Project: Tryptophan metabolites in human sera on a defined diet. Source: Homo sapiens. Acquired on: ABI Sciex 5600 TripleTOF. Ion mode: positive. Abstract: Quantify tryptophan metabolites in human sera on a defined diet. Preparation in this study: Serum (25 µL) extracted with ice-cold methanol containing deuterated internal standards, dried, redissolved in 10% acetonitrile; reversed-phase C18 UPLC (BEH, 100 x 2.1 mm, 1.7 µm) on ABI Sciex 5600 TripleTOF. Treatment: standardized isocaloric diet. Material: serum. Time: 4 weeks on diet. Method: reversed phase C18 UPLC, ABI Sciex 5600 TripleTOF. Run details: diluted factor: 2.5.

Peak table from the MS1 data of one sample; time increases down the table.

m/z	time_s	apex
130.098	69	7.7e3
84.087	69	2.9e3
267.088	69	1.2e3
102.063	69	9.2e2
241.180	69	8.9e2
123.066	69	8.3e2
79.026	71	6.0e4
64.002	71	9.1e3
81.023	71	5.9e3
170.055	71	3.5e3
61.014	71	2.1e3
137.059	74	1.8e3
148.110	74	1.0e3
148.057	74	8.6e2
234.007	76	2.3e3
206.008	76	2.3e3
132.114	78	6.9e3
86.103	78	6.1e3
215.038	81	1.8e3
130.061	81	1.5e3
86.066	104	2.1e3
153.080	104	2.0e3
129.081	106	9.4e2
232.179	117	1.9e3
352.354	124	1.0e3
120.091	131	5.1e4
166.102	131	4.4e4
103.063	131	4.3e3
149.073	131	2.2e3
107.058	131	1.2e3
328.177	159	1.5e3
310.164	159	1.3e3
100.083	161	1.7e4
87.087	170	1.3e3
188.089	182	4.4e4
146.073	182	3.7e3
217.127	184	1.5e3
225.097	184	1.4e3
185.099	184	1.1e3
281.144	189	3.5e3
176.091	191	4.1e3
137.073	193	1.0e3
246.196	196	2.5e3
158.976	198	2.7e3
130.978	198	2.2e3
112.965	198	1.9e3
129.081	198	1.4e3
186.077	198	1.3e3
225.282	198	1.1e3
136.073	198	8.4e2
352.352	205	2.6e3
353.356	205	1.3e3
79.026	205	1.0e3
181.090	209	3.9e3
472.740	216	2.1e3
114.101	228	1.8e3
199.117	230	9.7e2
247.171	237	1.0e4
227.113	246	2.4e3
169.102	246	2.2e3
151.090	246	1.6e3
123.091	246	1.4e3
195.083	246	1.1e3
258.047	246	1.0e3
173.098	249	2.0e3
213.095	249	1.5e3
305.191	258	9.8e2
156.116	260	1.8e3
139.087	260	9.9e2
195.107	267	8.4e4
180.117	274	1.0e3
153.105	281	1.4e3
171.118	281	1.1e3
213.133	281	1.1e3
280.204	283	5.0e3
96.968	283	2.2e3
120.091	283	1.6e3
89.947	283	9.6e2
105.042	285	6.5e3
217.129	285	5.3e3
180.083	285	3.0e3
158.132	288	8.5e2
209.100	299	1.2e3
187.116	304	5.3e3
120.091	308	7.1e3
195.101	308	5.3e3
304.246	308	5.3e3
166.102	308	1.8e3
187.116	315	3.3e3
183.121	315	1.1e3
258.046	322	1.1e3
209.100	324	5.6e3
231.147	324	3.1e3
123.091	324	2.0e3
169.102	324	1.8e3
289.195	324	1.2e3
141.104	324	1.1e3
151.090	324	1.1e3
95.093	324	8.9e2
170.134	334	1.5e4
227.152	334	7.3e3
285.163	334	5.7e3
142.136	334	5.0e3
153.106	334	3.9e3
188.147	334	3.7e3
135.093	334	3.0e3
125.107	334	2.6e3
245.165	334	2.3e3
316.096	334	1.5e3
107.094	334	1.4e3
169.103	334	1.3e3
157.101	359	1.0e3
194.135	364	1.6e4
172.150	364	1.5e4
155.121	364	1.3e4
109.110	364	7.5e3
212.148	364	1.8e3
67.058	364	9.2e2
201.133	370	3.8e3
241.131	370	2.9e3
287.237	375	8.6e2
201.133	380	3.3e3
299.174	384	9.5e2
197.138	387	2.3e3
241.131	391	1.3e4
201.133	391	4.4e3
352.353	391	1.1e3
186.077	391	8.8e2
303.209	396	6.2e3
299.179	403	2.3e3
259.182	403	1.6e3
153.039	405	8.9e2
335.163	410	8.4e2
184.151	412	8.3e3
166.138	412	1.8e3
139.124	412	8.7e2
273.198	414	1.4e3
352.351	414	1.1e3
124.976	414	9.7e2
301.153	430	2.8e3
319.163	430	2.1e3
185.133	437	9.1e2
117.945	439	9.1e2
271.184	442	2.9e3
253.171	442	1.6e3
171.118	444	1.9e4
125.107	444	1.6e4
211.116	444	1.5e4
283.082	444	6.6e3
97.109	444	5.7e3
195.119	444	2.6e3
311.181	444	2.3e3
107.094	444	2.1e3
153.106	444	2.0e3
143.120	444	1.6e3
135.092	444	1.5e3
109.110	444	1.4e3
155.121	444	1.0e3
215.150	446	1.7e4
273.200	446	5.0e3
169.102	446	2.7e3
157.101	446	1.4e3
123.091	446	8.5e2
255.148	449	2.4e4
233.164	449	3.9e3
129.066	449	2.4e3
327.114	449	2.1e3
286.082	449	1.4e3
197.137	449	1.1e3
101.068	449	1.1e3
111.053	449	9.0e2
310.236	453	3.2e3
208.153	456	3.9e3
186.168	456	3.0e3
169.138	456	2.5e3
226.165	456	1.2e3
273.200	460	1.9e4
313.198	460	1.6e4
255.187	460	8.6e3
152.030	460	1.6e3
195.119	460	1.2e3
169.103	460	1.1e3
299.180	469	2.0e3
259.183	469	1.4e3
139.124	474	1.3e3
112.965	476	1.2e3
333.183	478	9.7e3
109.110	483	9.1e2
267.150	488	1.4e3
227.152	488	9.2e2
198.169	490	1.3e4
269.204	497	1.3e3
299.173	499	1.8e3
139.124	499	1.7e3
333.183	506	2.0e3
325.285	508	1.5e3
365.283	508	1.1e3
247.180	513	1.3e4
299.172	513	4.3e3
341.131	513	2.2e3
292.244	513	2.0e3
229.167	520	1.0e5
269.165	520	6.9e4
171.118	520	8.3e3
125.107	520	3.3e3
285.137	520	2.7e3
211.154	520	1.9e3
248.184	520	1.9e3
234.171	522	1.3e3
249.184	524	6.0e3
185.136	524	2.4e3
200.185	524	1.8e3
225.134	524	1.7e3
139.124	524	1.5e3
300.100	527	7.4e3
291.151	527	1.7e3
229.167	529	8.0e4
269.165	529	7.1e4
314.268	536	5.0e3
315.272	536	2.2e3
464.246	536	1.6e3
117.944	536	9.3e2
200.185	543	5.5e3
222.170	543	5.3e3
183.156	543	2.6e3
165.143	543	8.9e2
119.095	552	9.6e2
212.186	559	3.0e4
295.185	559	4.2e3
96.969	559	1.9e3
130.978	559	1.9e3
255.188	559	1.3e3
124.975	559	1.0e3
195.156	559	1.0e3
186.076	559	1.0e3
89.946	559	9.5e2
223.117	566	2.7e3
352.285	566	1.6e3
293.172	566	1.0e3
68.016	570	1.1e3
158.977	573	2.2e3
292.221	573	1.8e3
112.965	573	1.5e3
98.969	573	1.2e3
217.127	573	1.1e3
54.011	575	1.3e4
157.101	580	2.0e3
314.117	580	1.5e3
283.183	582	1.3e4
243.185	582	9.2e3
261.198	582	4.5e3
327.215	584	4.5e3
328.285	584	3.1e3
287.217	584	2.9e3
212.042	587	1.6e3
243.185	591	9.7e3
241.217	596	1.9e4
263.202	596	1.5e4
214.202	596	3.0e3
224.188	596	2.0e3
225.133	598	4.6e3
185.135	598	3.2e3
125.107	598	1.6e3
157.138	598	8.8e2
153.106	598	8.6e2
98.969	598	8.5e2
239.151	603	2.7e3
153.142	603	2.1e3
135.129	603	1.6e3
353.319	607	1.1e3
393.318	610	1.0e3
350.271	614	1.1e3
334.273	614	9.0e2
327.215	619	1.6e3
295.185	619	1.4e3
315.170	621	1.1e3
277.071	623	3.0e4
214.202	623	2.5e4
236.187	623	2.4e4
279.068	623	1.1e4
197.174	623	6.1e3
179.161	623	2.6e3
254.200	623	2.3e3
330.301	623	1.5e3
161.148	623	1.5e3
383.336	623	1.4e3
255.187	623	1.3e3
226.204	628	2.4e4
266.202	628	1.3e4
368.283	630	1.5e3
355.251	637	9.9e2
352.287	639	1.5e3
427.245	642	8.0e3
387.247	642	2.6e3
373.316	642	1.1e3
341.233	642	1.1e3
355.305	642	9.1e2
342.304	644	8.7e3
369.234	644	3.8e3
354.302	644	8.9e2
383.212	646	1.3e3
229.168	646	9.5e2
257.202	649	2.2e5
297.200	649	2.1e5
275.216	649	1.3e5
171.118	649	1.6e4
239.190	649	6.7e3
328.135	649	5.7e3
320.281	649	5.6e3
313.177	649	5.1e3
125.107	649	4.0e3
319.186	649	2.4e3
221.177	649	2.1e3
315.171	653	2.1e3
290.300	656	1.7e3
407.335	658	1.3e3
246.179	660	2.5e3
367.338	660	8.9e2
277.219	662	3.2e3
258.207	662	2.0e3
255.234	665	3.3e3
401.265	665	1.5e3
355.214	665	1.3e3
383.252	665	1.3e3
328.134	665	1.1e3
324.215	667	1.5e3
296.292	667	1.2e3
297.201	669	1.2e4
257.203	669	1.2e4
336.291	669	1.9e3
96.968	669	1.6e3
283.184	669	1.5e3
242.310	674	1.2e3
225.172	679	9.5e2
430.347	681	2.5e3
397.230	681	1.7e3
414.349	683	6.6e3
373.317	683	2.2e3
354.302	683	1.5e3
357.320	683	1.4e3
310.272	683	1.3e3
407.336	683	9.7e2
355.305	683	9.4e2
296.292	685	1.7e3
297.296	685	1.0e3
469.296	685	8.7e2
311.182	688	2.0e3
441.263	692	5.2e3
356.321	692	3.2e3
336.290	692	3.1e3
401.265	692	1.8e3
240.222	695	2.9e3
329.270	695	1.0e3
158.169	697	2.0e3
469.298	697	1.8e3
310.273	697	1.5e3
485.294	697	1.3e3
228.220	702	1.8e4
250.205	702	1.8e4
211.191	702	2.8e3
193.178	702	1.9e3
268.218	702	1.5e3
175.165	702	1.0e3
315.253	704	5.2e3
229.167	704	2.1e3
347.261	704	1.9e3
257.203	704	1.2e3
266.201	704	9.4e2
296.292	706	3.0e3
369.232	706	1.3e3
354.301	706	1.1e3
292.223	708	2.2e3
413.317	708	1.3e3
421.354	708	1.1e3
381.357	708	8.4e2
355.250	711	1.4e4
469.297	711	6.3e3
383.221	711	5.6e3
368.322	711	3.7e3
145.135	711	2.9e3
411.286	711	2.5e3
257.099	711	2.0e3
430.304	711	1.2e3
330.301	711	8.8e2
311.218	713	2.6e4
185.136	713	1.5e3
417.334	715	2.4e4
414.349	715	9.1e3
411.248	715	4.2e3
383.249	715	2.7e3
241.278	715	1.3e3
399.372	715	1.1e3
264.223	718	1.5e3
336.290	720	6.5e3
296.292	720	2.7e3
299.173	720	1.6e3
255.188	720	1.4e3
277.173	720	1.0e3
455.280	722	4.9e3
352.286	722	2.4e3
